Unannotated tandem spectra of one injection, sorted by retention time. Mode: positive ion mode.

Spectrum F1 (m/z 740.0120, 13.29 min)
89.0619 = 19 / 175.1358 = 21 / 181.1274 = 14 / 233.1709 = 23 / 244.1662 = 21 / 264.1834 = 17 / 359.3694 = 16 / 387.1932 = 17 / 453.7433 = 36 / 468.3735 = 14 / 475.2433 = 32 / 475.2640 = 100 / 475.7381 = 22 / 497.2577 = 29 / 519.2829 = 17 / 519.7842 = 47 / 570.1093 = 17 / 590.6031 = 21 / 664.1565 = 21 / 682.9021 = 18 / 717.5474 = 17 / 726.3712 = 16.

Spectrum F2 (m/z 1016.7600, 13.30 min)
227.2009 = 17 / 228.2057 = 2 / 271.2294 = 1 / 359.2881 = 1 / 781.5267 = 1 / 1016.7471 = 100.

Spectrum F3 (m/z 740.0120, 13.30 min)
117.0917 = 54 / 117.0981 = 72 / 123.1237 = 59 / 186.1246 = 89 / 215.1442 = 60 / 224.8043 = 62 / 255.1565 = 52 / 275.2396 = 47 / 300.1901 = 44 / 389.2592 = 52 / 431.2238 = 58 / 453.2329 = 100 / 453.2482 = 51 / 475.2399 = 48 / 475.2624 = 50 / 475.7480 = 92 / 497.2611 = 58 / 497.2773 = 78 / 497.7642 = 63 / 604.4132 = 45 / 676.8553 = 49 / 697.4211 = 64.

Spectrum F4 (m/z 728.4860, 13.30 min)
727.9827 = 1 / 728.4957 = 100.

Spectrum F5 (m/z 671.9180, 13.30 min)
85.1056 = 13 / 89.0571 = 14 / 121.0676 = 25 / 133.0889 = 28 / 147.0774 = 11 / 177.1134 = 29 / 207.1494 = 17 / 209.1245 = 11 / 211.1129 = 15 / 247.2029 = 20 / 248.1312 = 13 / 267.1810 = 20 / 289.1882 = 24 / 291.2340 = 54 / 291.2513 = 12 / 292.2318 = 18 / 303.7298 = 15 / 311.2014 = 33 / 335.2643 = 13 / 403.2352 = 61 / 529.3609 = 46 / 529.3805 = 100.

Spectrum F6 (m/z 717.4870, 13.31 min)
81.0305 = 25 / 89.0618 = 30 / 117.0871 = 36 / 117.0930 = 100 / 133.0843 = 28 / 157.1077 = 76 / 175.1353 = 33 / 177.1223 = 22 / 186.1245 = 30 / 209.1192 = 25 / 262.1399 = 23 / 290.1386 = 34 / 291.2315 = 25 / 429.2903 = 27 / 431.2159 = 25 / 453.2452 = 57 / 453.7576 = 38 / 563.4031 = 33 / 573.4009 = 38 / 574.3992 = 31 / 652.6572 = 23 / 699.5220 = 26.

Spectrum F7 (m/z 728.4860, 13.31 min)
728.3948 = 1 / 728.4962 = 100.

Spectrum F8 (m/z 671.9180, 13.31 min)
71.0848 = 17 / 85.1006 = 13 / 89.0588 = 16 / 133.0888 = 33 / 165.0912 = 13 / 177.1106 = 21 / 203.1132 = 17 / 203.1250 = 16 / 226.1244 = 19 / 232.1367 = 17 / 247.2096 = 43 / 267.1828 = 25 / 289.1947 = 63 / 291.2333 = 58 / 311.1976 = 30 / 403.2162 = 17 / 403.2369 = 65 / 451.2271 = 24 / 451.2458 = 14 / 529.3699 = 100 / 529.3880 = 73 / 530.3810 = 19.

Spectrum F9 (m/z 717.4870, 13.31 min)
59.0509 = 50 / 89.0604 = 57 / 101.1016 = 58 / 133.0857 = 46 / 157.1007 = 57 / 165.0940 = 46 / 186.1182 = 33 / 265.1648 = 31 / 292.2273 = 41 / 313.2100 = 56 / 379.2786 = 49 / 389.2551 = 100 / 390.2688 = 66 / 415.2595 = 40 / 431.1861 = 41 / 431.2323 = 64 / 453.2306 = 63 / 573.3826 = 32 / 574.4131 = 76 / 575.4138 = 32 / 674.9044 = 40 / 700.5543 = 43.

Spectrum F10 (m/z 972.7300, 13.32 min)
227.2020 = 18 / 271.2380 = 1 / 972.7196 = 100.

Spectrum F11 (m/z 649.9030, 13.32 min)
85.1040 = 29 / 119.0542 = 30 / 121.0634 = 22 / 121.0700 = 47 / 165.0886 = 30 / 165.0965 = 40 / 218.1231 = 38 / 225.1326 = 21 / 247.2038 = 100 / 247.2132 = 27 / 267.1602 = 22 / 289.6942 = 19 / 291.2330 = 27 / 292.2418 = 24 / 311.1968 = 31 / 312.1987 = 21 / 363.1781 = 45 / 407.2052 = 27 / 407.2192 = 19 / 451.2296 = 27 / 495.2494 = 20 / 649.8942 = 22.

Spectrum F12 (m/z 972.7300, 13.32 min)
227.2005 = 22 / 228.2044 = 2 / 359.2802 = 1 / 972.7211 = 100.

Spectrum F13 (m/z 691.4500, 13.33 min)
121.0653 = 1 / 147.0715 = 1 / 147.0872 = 2 / 165.1010 = 1 / 246.1625 = 2 / 247.1983 = 2 / 291.2361 = 1 / 291.2480 = 1 / 309.2868 = 1 / 313.2839 = 1 / 335.2612 = 1 / 370.2234 = 1 / 382.2568 = 2 / 388.2498 = 1 / 434.3228 = 1 / 467.3734 = 1 / 486.4612 = 1 / 534.3177 = 1 / 647.3675 = 1 / 648.9540 = 1 / 665.0957 = 1 / 691.4581 = 100.

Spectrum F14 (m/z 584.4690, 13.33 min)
89.0591 = 7 / 121.0661 = 6 / 121.0723 = 6 / 133.0860 = 29 / 148.1323 = 5 / 165.0925 = 19 / 166.8980 = 8 / 173.1230 = 7 / 177.1058 = 6 / 209.1197 = 12 / 231.1868 = 6 / 261.2365 = 6 / 315.1811 = 100 / 315.2019 = 18 / 316.1723 = 6 / 342.7198 = 5 / 345.2007 = 6 / 441.3019 = 7 / 441.3264 = 27 / 442.3173 = 5 / 541.2509 = 7 / 566.4922 = 6.

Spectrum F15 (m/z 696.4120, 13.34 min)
101.0650 = 50 / 121.0641 = 43 / 233.1528 = 23 / 233.1886 = 44 / 291.2185 = 26 / 347.1166 = 24 / 352.3224 = 24 / 352.6780 = 56 / 387.1933 = 35 / 402.0886 = 34 / 407.2796 = 27 / 409.2123 = 89 / 431.2212 = 63 / 431.7318 = 100 / 453.2282 = 44 / 453.7288 = 45 / 453.7474 = 26 / 475.2520 = 49 / 510.8347 = 57 / 597.4805 = 24 / 623.6017 = 32 / 670.0888 = 43.

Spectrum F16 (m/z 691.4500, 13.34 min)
85.1037 = 1 / 121.0680 = 3 / 143.0698 = 1 / 165.0966 = 2 / 221.1376 = 2 / 233.1741 = 1 / 291.2469 = 1 / 399.3309 = 1 / 425.3413 = 2 / 437.2856 = 1 / 490.2920 = 1 / 496.7831 = 3 / 558.7684 = 2 / 576.5048 = 1 / 589.0460 = 1 / 593.8616 = 1 / 607.4752 = 1 / 647.8606 = 1 / 648.4943 = 1 / 659.1061 = 1 / 678.5300 = 1 / 691.4583 = 100.

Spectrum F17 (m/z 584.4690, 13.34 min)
89.0566 = 9 / 133.0862 = 48 / 134.0933 = 7 / 163.1159 = 12 / 165.0932 = 25 / 176.1178 = 7 / 177.1203 = 12 / 189.1304 = 8 / 209.1185 = 24 / 275.2347 = 7 / 277.2127 = 9 / 291.2252 = 9 / 315.1822 = 100 / 315.2057 = 14 / 316.1953 = 12 / 371.2307 = 7 / 415.2837 = 16 / 441.3174 = 56 / 441.3314 = 19 / 442.3228 = 12 / 442.3428 = 17 / 538.2871 = 7.

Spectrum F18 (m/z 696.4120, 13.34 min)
101.0553 = 4 / 121.0641 = 3 / 175.0966 = 3 / 217.1461 = 8 / 259.1025 = 3 / 289.2545 = 3 / 298.1288 = 3 / 300.2058 = 3 / 328.2595 = 3 / 409.2111 = 8 / 409.7213 = 3 / 413.0757 = 3 / 425.3211 = 5 / 431.2027 = 6 / 431.2193 = 7 / 431.7266 = 3 / 453.2410 = 3 / 475.2429 = 4 / 475.7504 = 5 / 475.7676 = 10 / 548.1059 = 4 / 696.4218 = 100.

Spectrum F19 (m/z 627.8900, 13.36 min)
121.0638 = 27 / 133.0888 = 42 / 165.0888 = 12 / 165.0963 = 12 / 189.1098 = 13 / 196.1075 = 13 / 209.1183 = 32 / 225.1226 = 26 / 245.1586 = 10 / 247.2062 = 50 / 255.1658 = 11 / 289.1859 = 18 / 289.6891 = 10 / 291.2408 = 44 / 297.1709 = 11 / 335.2643 = 26 / 352.7256 = 11 / 359.2036 = 100 / 415.2683 = 18 / 451.2324 = 12 / 460.1531 = 14 / 485.3487 = 40.

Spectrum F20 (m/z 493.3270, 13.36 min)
57.0683 = 4 / 99.1181 = 5 / 127.1099 = 5 / 327.2537 = 100 / 328.2570 = 14 / 328.2711 = 4 / 493.3247 = 4.

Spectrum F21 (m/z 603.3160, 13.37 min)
86.1074 = 2 / 87.0413 = 2 / 89.0637 = 1 / 93.0665 = 2 / 98.0951 = 1 / 121.0616 = 3 / 122.0724 = 3 / 131.0749 = 2 / 149.1058 = 4 / 209.1163 = 2 / 211.1330 = 2 / 221.1362 = 2 / 222.1165 = 3 / 247.2097 = 3 / 248.2108 = 2 / 291.2070 = 2 / 294.2140 = 2 / 336.2612 = 2 / 461.3064 = 1 / 476.8345 = 1 / 524.4464 = 2 / 603.3159 = 100.

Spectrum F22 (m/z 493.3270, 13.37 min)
99.1137 = 3 / 99.1201 = 4 / 127.1124 = 6 / 327.2520 = 100 / 328.2462 = 4 / 328.2608 = 12 / 349.2324 = 3 / 349.2459 = 13 / 493.3204 = 10.

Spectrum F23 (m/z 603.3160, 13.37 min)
77.0434 = 4 / 120.0950 = 3 / 121.0655 = 6 / 122.0699 = 2 / 131.0730 = 4 / 133.0899 = 4 / 147.0809 = 5 / 165.0884 = 3 / 166.1273 = 2 / 191.1112 = 4 / 247.1915 = 2 / 247.2042 = 4 / 267.2057 = 2 / 291.2311 = 5 / 292.2329 = 2 / 309.1829 = 2 / 317.2271 = 3 / 322.7316 = 2 / 449.3127 = 3 / 524.4460 = 2 / 572.4566 = 4 / 603.3134 = 100.

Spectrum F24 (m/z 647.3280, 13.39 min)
291.2337 = 100 / 305.2614 = 46.

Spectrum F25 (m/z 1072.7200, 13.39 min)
145.0481 = 4 / 397.2967 = 10 / 401.2906 = 6 / 415.3061 = 100 / 416.3083 = 20 / 695.5427 = 5 / 714.5679 = 6.

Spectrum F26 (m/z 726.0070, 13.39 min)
99.0814 = 10 / 115.0745 = 23 / 117.0937 = 53 / 118.0967 = 12 / 157.1016 = 51 / 157.1192 = 16 / 175.1296 = 22 / 175.1387 = 13 / 177.1156 = 14 / 186.1219 = 100 / 206.1338 = 14 / 215.1442 = 25 / 244.1607 = 10 / 244.1712 = 32 / 302.2213 = 9 / 389.2574 = 25 / 390.2688 = 13 / 447.2962 = 31 / 505.3434 = 32 / 563.3853 = 30 / 621.4203 = 20 / 680.4749 = 10.

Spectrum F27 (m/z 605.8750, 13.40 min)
71.0850 = 64 / 71.0893 = 28 / 127.1484 = 50 / 133.0828 = 28 / 165.0879 = 28 / 175.0999 = 50 / 196.1066 = 59 / 221.1515 = 100 / 247.1982 = 41 / 289.1749 = 27 / 289.2129 = 86 / 291.2292 = 62 / 333.7114 = 34 / 337.3188 = 30 / 363.1816 = 74 / 396.2484 = 35 / 407.2111 = 82 / 439.4494 = 70 / 451.2343 = 47 / 463.2915 = 31 / 495.2683 = 31 / 525.4493 = 50.

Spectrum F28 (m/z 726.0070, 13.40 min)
81.0316 = 32 / 117.0909 = 100 / 117.0970 = 23 / 157.1011 = 49 / 157.1117 = 23 / 175.1318 = 54 / 175.1401 = 33 / 177.1187 = 36 / 186.1210 = 66 / 186.1341 = 37 / 215.1431 = 47 / 244.1683 = 38 / 273.1843 = 37 / 291.2169 = 20 / 331.2147 = 31 / 389.2575 = 66 / 447.3008 = 53 / 505.3365 = 24 / 505.3547 = 24 / 563.3736 = 34 / 621.4150 = 20 / 679.4818 = 23.

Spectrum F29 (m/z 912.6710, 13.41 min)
166.1322 = 25 / 173.1150 = 21 / 187.1013 = 25 / 221.1368 = 17 / 227.2024 = 100 / 229.2074 = 23 / 233.1676 = 19 / 270.7036 = 20 / 298.1587 = 21 / 351.1776 = 20 / 355.0707 = 23 / 407.3050 = 24 / 450.2769 = 23 / 592.5043 = 26 / 661.3967 = 24 / 731.2903 = 24 / 748.2341 = 17 / 769.4858 = 17 / 773.4553 = 24 / 861.5178 = 18 / 863.4360 = 54 / 909.6032 = 17.

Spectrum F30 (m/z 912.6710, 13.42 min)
59.0542 = 46 / 97.0691 = 40 / 117.0913 = 32 / 209.1890 = 31 / 227.2048 = 100 / 244.1665 = 37 / 259.2195 = 37 / 331.2191 = 42 / 444.8374 = 31 / 530.4975 = 48 / 645.3215 = 32 / 667.2913 = 29 / 678.4500 = 43 / 799.4966 = 31 / 869.6465 = 34 / 870.9940 = 100 / 872.9565 = 31 / 879.6601 = 34 / 894.3057 = 38 / 894.6641 = 32 / 894.7540 = 29 / 896.6236 = 32.

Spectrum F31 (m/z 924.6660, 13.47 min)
118.1240 = 1 / 262.1299 = 1 / 287.2356 = 1 / 291.2239 = 1 / 291.2360 = 4 / 299.2563 = 8 / 313.2804 = 4 / 314.2846 = 3 / 327.2953 = 2 / 387.2769 = 8 / 401.2802 = 2 / 401.2928 = 2 / 537.5013 = 5 / 538.4857 = 3 / 581.3936 = 1 / 767.3241 = 1 / 841.4349 = 3 / 882.1046 = 2 / 890.6705 = 2 / 908.1640 = 1 / 908.6199 = 1 / 924.6652 = 100.

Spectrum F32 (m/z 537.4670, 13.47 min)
81.0675 = 29 / 83.0857 = 32 / 85.0657 = 18 / 85.1026 = 19 / 93.0686 = 21 / 95.0850 = 95 / 95.0929 = 100 / 96.0877 = 20 / 98.1092 = 18 / 109.0985 = 28 / 109.1067 = 37 / 111.1174 = 55 / 123.1228 = 25 / 125.1331 = 31 / 131.0759 = 26 / 179.0408 = 20 / 282.2789 = 19 / 299.3006 = 23 / 327.2050 = 19 / 417.2757 = 31 / 454.1164 = 22 / 520.4938 = 19.

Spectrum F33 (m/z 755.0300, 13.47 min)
59.0491 = 13 / 117.0773 = 8 / 117.0901 = 35 / 117.0984 = 59 / 157.1059 = 25 / 157.1270 = 10 / 158.1967 = 19 / 175.1320 = 33 / 176.1344 = 20 / 186.1220 = 100 / 187.1255 = 11 / 206.1973 = 8 / 215.1527 = 19 / 226.1854 = 9 / 233.1719 = 24 / 244.1496 = 7 / 244.1657 = 21 / 244.1766 = 15 / 319.3132 = 13 / 371.2352 = 10 / 389.2509 = 10 / 737.6689 = 9.

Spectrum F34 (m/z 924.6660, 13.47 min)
220.1920 = 3 / 267.1797 = 3 / 270.2263 = 5 / 285.2464 = 3 / 291.2372 = 3 / 299.2579 = 10 / 299.2702 = 5 / 300.2650 = 6 / 313.2723 = 11 / 313.2847 = 4 / 314.2749 = 2 / 383.2996 = 5 / 387.2726 = 7 / 387.2893 = 5 / 401.2937 = 6 / 537.4647 = 4 / 537.4796 = 6 / 538.4933 = 10 / 592.8562 = 2 / 877.3895 = 3 / 883.2275 = 4 / 924.6559 = 100.

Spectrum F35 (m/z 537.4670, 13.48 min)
81.0704 = 31 / 83.0859 = 47 / 85.1001 = 29 / 95.0859 = 72 / 95.0933 = 63 / 97.1011 = 53 / 101.0590 = 21 / 109.1009 = 28 / 109.1076 = 49 / 123.1175 = 100 / 135.0942 = 23 / 137.1397 = 32 / 151.1509 = 20 / 162.1394 = 26 / 183.0953 = 23 / 277.2555 = 29 / 335.3053 = 28 / 397.1855 = 22 / 424.3002 = 29 / 457.3351 = 26 / 467.2295 = 22 / 493.4372 = 23.

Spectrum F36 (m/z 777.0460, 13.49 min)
116.0776 = 38 / 117.0948 = 62 / 117.1002 = 78 / 133.0906 = 31 / 175.1239 = 49 / 186.1189 = 70 / 186.1280 = 48 / 206.1359 = 31 / 215.1451 = 100 / 233.1721 = 55 / 277.2106 = 28 / 313.1904 = 28 / 357.0682 = 30 / 374.2348 = 35 / 404.7298 = 34 / 413.2928 = 29 / 429.2812 = 69 / 498.8007 = 31 / 505.8512 = 28 / 506.3607 = 38 / 523.2579 = 43 / 777.0573 = 44.

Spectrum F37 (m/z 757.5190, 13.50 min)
633.4568 = 100.

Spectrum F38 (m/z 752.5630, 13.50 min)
117.0935 = 5 / 175.1354 = 6 / 227.2023 = 100 / 228.2045 = 9 / 233.1814 = 3 / 291.2217 = 3.

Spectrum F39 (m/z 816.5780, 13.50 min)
327.2531 = 100 / 328.2604 = 10 / 383.2171 = 3 / 401.2068 = 7 / 401.2301 = 7 / 435.3685 = 4 / 527.3586 = 76 / 528.3595 = 8 / 584.2452 = 6 / 655.4130 = 10 / 799.5547 = 3 / 816.5843 = 10.

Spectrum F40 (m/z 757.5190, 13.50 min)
633.4595 = 100.

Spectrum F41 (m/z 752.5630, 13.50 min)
175.1380 = 3 / 227.2006 = 100 / 228.2072 = 11 / 233.1780 = 5.

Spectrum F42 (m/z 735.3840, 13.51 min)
175.1358 = 1 / 227.1966 = 1 / 271.2335 = 1 / 539.7509 = 1 / 614.5854 = 1 / 735.3948 = 100.

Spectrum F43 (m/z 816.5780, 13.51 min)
111.0449 = 4 / 131.0661 = 6 / 201.1080 = 3 / 201.1156 = 6 / 233.1727 = 3 / 327.2534 = 100 / 328.2537 = 8 / 328.2667 = 9 / 401.2165 = 14 / 402.2175 = 4 / 527.3605 = 93 / 528.3627 = 24 / 529.2656 = 4 / 530.0469 = 3 / 545.3911 = 4 / 558.9075 = 3 / 656.4286 = 3 / 679.4724 = 3 / 816.5878 = 6.

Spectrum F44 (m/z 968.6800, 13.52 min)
85.0943 = 1 / 131.0767 = 1 / 175.1050 = 1 / 209.0953 = 1 / 219.0915 = 1 / 235.1379 = 1 / 237.1535 = 1 / 247.2091 = 1 / 291.2241 = 3 / 313.2869 = 1 / 321.2568 = 1 / 335.2615 = 1 / 400.1875 = 1 / 507.2382 = 1 / 511.3857 = 1 / 731.6288 = 1 / 805.3479 = 1 / 839.0648 = 1 / 952.6594 = 1 / 957.3635 = 1 / 968.6697 = 100.

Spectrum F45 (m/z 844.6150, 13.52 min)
115.0728 = 2 / 129.0589 = 2 / 133.0888 = 3 / 217.0535 = 2 / 270.2069 = 2 / 273.1848 = 3 / 327.2551 = 14 / 327.2707 = 5 / 328.2528 = 4 / 346.1524 = 2 / 384.2174 = 3 / 434.1814 = 2 / 456.3132 = 2 / 476.4104 = 3 / 483.5261 = 2 / 485.2821 = 2 / 527.3249 = 2 / 527.3580 = 16 / 637.3880 = 2 / 655.4237 = 2 / 657.3622 = 3 / 844.6247 = 100.

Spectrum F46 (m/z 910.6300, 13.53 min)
97.0279 = 15 / 97.0336 = 16 / 145.0511 = 12 / 285.2915 = 12 / 313.2783 = 14 / 379.2981 = 10 / 383.2914 = 16 / 387.2652 = 22 / 387.2791 = 29 / 397.2930 = 27 / 401.2846 = 11 / 401.2947 = 26 / 402.3049 = 10 / 415.3053 = 100 / 415.3246 = 38 / 416.3138 = 18 / 458.3694 = 11 / 510.5006 = 18 / 513.3091 = 15 / 605.1967 = 13 / 713.5748 = 15 / 910.6332 = 49.

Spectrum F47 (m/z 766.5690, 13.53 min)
59.0496 = 33 / 73.0712 = 28 / 86.0680 = 24 / 108.0836 = 34 / 117.0917 = 64 / 157.1201 = 20 / 175.1289 = 28 / 175.1373 = 21 / 178.1456 = 20 / 195.1480 = 21 / 200.0985 = 21 / 277.2110 = 20 / 290.2243 = 27 / 349.2632 = 100 / 470.3312 = 39 / 502.3067 = 50 / 529.2733 = 44 / 551.5020 = 25 / 556.4208 = 23 / 598.3798 = 26 / 603.5959 = 20 / 702.5833 = 31.

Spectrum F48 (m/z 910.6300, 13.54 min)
109.0358 = 18 / 127.0385 = 10 / 145.0542 = 27 / 318.2722 = 10 / 383.2864 = 14 / 387.2693 = 10 / 395.3720 = 13 / 397.2814 = 10 / 401.3008 = 28 / 415.2889 = 35 / 415.3088 = 100 / 415.3326 = 11 / 416.3057 = 39 / 416.3213 = 15 / 469.3471 = 10 / 490.3452 = 10 / 521.3246 = 9 / 677.5521 = 10 / 678.2664 = 11 / 830.6652 = 24 / 860.5438 = 15 / 893.5618 = 10.

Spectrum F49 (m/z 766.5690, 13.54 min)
59.0486 = 13 / 115.0723 = 20 / 117.0931 = 100 / 137.1032 = 21 / 145.1239 = 14 / 159.1463 = 16 / 175.1338 = 63 / 233.1733 = 24 / 251.1852 = 15 / 251.1918 = 34 / 262.7044 = 26 / 291.2131 = 16 / 291.2255 = 14 / 407.3073 = 27 / 418.2976 = 20 / 425.3242 = 21 / 491.4311 = 16 / 507.5930 = 13 / 577.5266 = 23 / 604.4266 = 13 / 645.4963 = 13 / 703.5349 = 24.

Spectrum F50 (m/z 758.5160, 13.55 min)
101.0610 = 1 / 293.7045 = 1 / 413.7619 = 1 / 534.8893 = 1 / 543.9116 = 1 / 598.2968 = 1 / 633.4469 = 3 / 633.4727 = 5 / 634.4407 = 1 / 634.4616 = 3 / 656.2114 = 1 / 678.4815 = 1 / 706.8687 = 1 / 752.3878 = 1 / 758.5232 = 100.

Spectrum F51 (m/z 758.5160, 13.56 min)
99.0658 = 1 / 117.1023 = 1 / 217.1267 = 1 / 277.1998 = 1 / 345.3017 = 1 / 431.0879 = 1 / 454.3741 = 1 / 498.5382 = 1 / 503.1315 = 1 / 539.6573 = 1 / 543.1707 = 1 / 553.2955 = 1 / 587.4268 = 1 / 621.7170 = 1 / 633.4567 = 7 / 633.4951 = 1 / 634.4499 = 2 / 634.4709 = 4 / 638.0999 = 1 / 678.4996 = 1 / 739.0538 = 1 / 758.5189 = 100.

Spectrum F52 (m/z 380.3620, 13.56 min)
298.3112 = 100 / 299.3155 = 19 / 299.3295 = 4.

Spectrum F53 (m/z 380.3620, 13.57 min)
298.3109 = 100 / 299.3155 = 19.

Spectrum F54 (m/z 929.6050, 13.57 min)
89.0604 = 1 / 113.0605 = 2 / 115.0720 = 1 / 159.0972 = 2 / 258.1541 = 1 / 372.0903 = 1 / 419.2536 = 1 / 427.2137 = 1 / 534.3419 = 1 / 605.7664 = 1 / 615.2536 = 1 / 732.4727 = 1 / 735.4892 = 2 / 779.5712 = 1 / 824.4601 = 2 / 879.9994 = 2 / 882.7076 = 2 / 911.5887 = 1 / 914.4210 = 1 / 929.6094 = 100.

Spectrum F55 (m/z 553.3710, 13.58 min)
313.1818 = 100 / 314.1849 = 11.

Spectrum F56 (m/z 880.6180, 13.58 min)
127.1540 = 2 / 165.0934 = 3 / 175.1110 = 2 / 179.0925 = 1 / 191.1046 = 2 / 207.1358 = 1 / 235.1340 = 2 / 236.1312 = 1 / 238.1645 = 1 / 273.2273 = 3 / 291.2376 = 2 / 335.2624 = 1 / 555.7426 = 1 / 601.4821 = 2 / 611.3199 = 3 / 737.4481 = 4 / 798.9724 = 2 / 824.5369 = 2 / 836.6648 = 1 / 861.8705 = 2 / 864.5917 = 2 / 880.6174 = 100.

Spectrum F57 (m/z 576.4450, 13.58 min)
71.0825 = 12 / 71.0873 = 5 / 89.0036 = 5 / 89.0590 = 6 / 97.0998 = 20 / 99.1141 = 6 / 105.0016 = 100 / 106.9963 = 5 / 112.1284 = 6 / 115.1129 = 6 / 170.1287 = 7 / 173.1577 = 5 / 273.1854 = 22 / 273.2037 = 6 / 291.2021 = 28 / 292.1924 = 5 / 345.2092 = 49 / 346.2208 = 13 / 395.2846 = 5 / 473.3810 = 9 / 531.4208 = 26 / 532.4147 = 8.

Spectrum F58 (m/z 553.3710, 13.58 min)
263.2016 = 3 / 313.1817 = 100 / 314.1875 = 12.

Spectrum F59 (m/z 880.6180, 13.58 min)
131.0700 = 2 / 133.0898 = 2 / 165.0952 = 2 / 209.1148 = 2 / 217.1218 = 1 / 219.0999 = 2 / 247.2126 = 2 / 253.1470 = 1 / 273.1990 = 2 / 280.1729 = 2 / 291.2550 = 1 / 442.2536 = 1 / 473.3416 = 2 / 474.2461 = 2 / 538.4492 = 1 / 562.3755 = 1 / 603.4074 = 2 / 737.4414 = 1 / 775.6136 = 1 / 836.6102 = 3 / 847.6149 = 7 / 880.6188 = 100.

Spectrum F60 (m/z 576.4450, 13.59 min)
83.0826 = 5 / 97.1010 = 4 / 105.0009 = 100 / 106.0053 = 5 / 111.1160 = 7 / 111.1267 = 5 / 123.0035 = 5 / 123.0157 = 21 / 159.0136 = 10 / 169.1955 = 5 / 177.0339 = 6 / 255.1943 = 4 / 273.1884 = 9 / 273.2016 = 7 / 291.1940 = 6 / 299.2637 = 5 / 311.2401 = 4 / 345.2083 = 25 / 345.2211 = 21 / 346.2234 = 9 / 416.3007 = 6 / 531.4084 = 16.

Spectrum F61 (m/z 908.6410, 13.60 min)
109.0352 = 6 / 111.0424 = 4 / 145.0498 = 8 / 223.1385 = 3 / 251.2389 = 7 / 299.2631 = 5 / 343.2883 = 5 / 369.2497 = 3 / 369.2675 = 17 / 387.2763 = 100 / 388.2750 = 20 / 395.2787 = 9 / 413.2853 = 18 / 413.3011 = 12 / 414.2831 = 4 / 414.3023 = 5 / 415.3072 = 4 / 675.5113 = 5 / 693.5446 = 4 / 711.5407 = 7 / 908.6304 = 7.

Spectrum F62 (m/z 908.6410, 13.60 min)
97.0288 = 6 / 127.0384 = 3 / 145.0508 = 16 / 173.1142 = 4 / 225.2186 = 4 / 369.2669 = 22 / 370.2716 = 4 / 387.2727 = 100 / 387.2906 = 28 / 388.2797 = 31 / 395.2798 = 11 / 413.2946 = 48 / 414.2923 = 7 / 415.3011 = 7 / 505.3464 = 7 / 549.3521 = 4 / 549.4881 = 3.

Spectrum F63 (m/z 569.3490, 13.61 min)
89.0604 = 37 / 117.0893 = 39 / 133.0845 = 75 / 165.1714 = 35 / 177.1147 = 59 / 199.0166 = 35 / 231.2023 = 51 / 283.1769 = 80 / 371.2397 = 35 / 385.2787 = 49 / 388.2764 = 65 / 418.2124 = 61 / 443.3099 = 37 / 470.3953 = 35 / 513.3474 = 35 / 524.5123 = 100 / 528.2665 = 35 / 529.2839 = 47 / 556.9200 = 69 / 564.1544 = 55.

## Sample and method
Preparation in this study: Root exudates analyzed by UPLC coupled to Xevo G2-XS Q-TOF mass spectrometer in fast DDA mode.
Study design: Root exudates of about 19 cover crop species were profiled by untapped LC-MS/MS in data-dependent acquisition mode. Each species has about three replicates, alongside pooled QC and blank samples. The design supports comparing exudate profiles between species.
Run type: pooled QC
Study: CoverCrop RootExudates LCMS/MS DDA
Keywords: cover crops
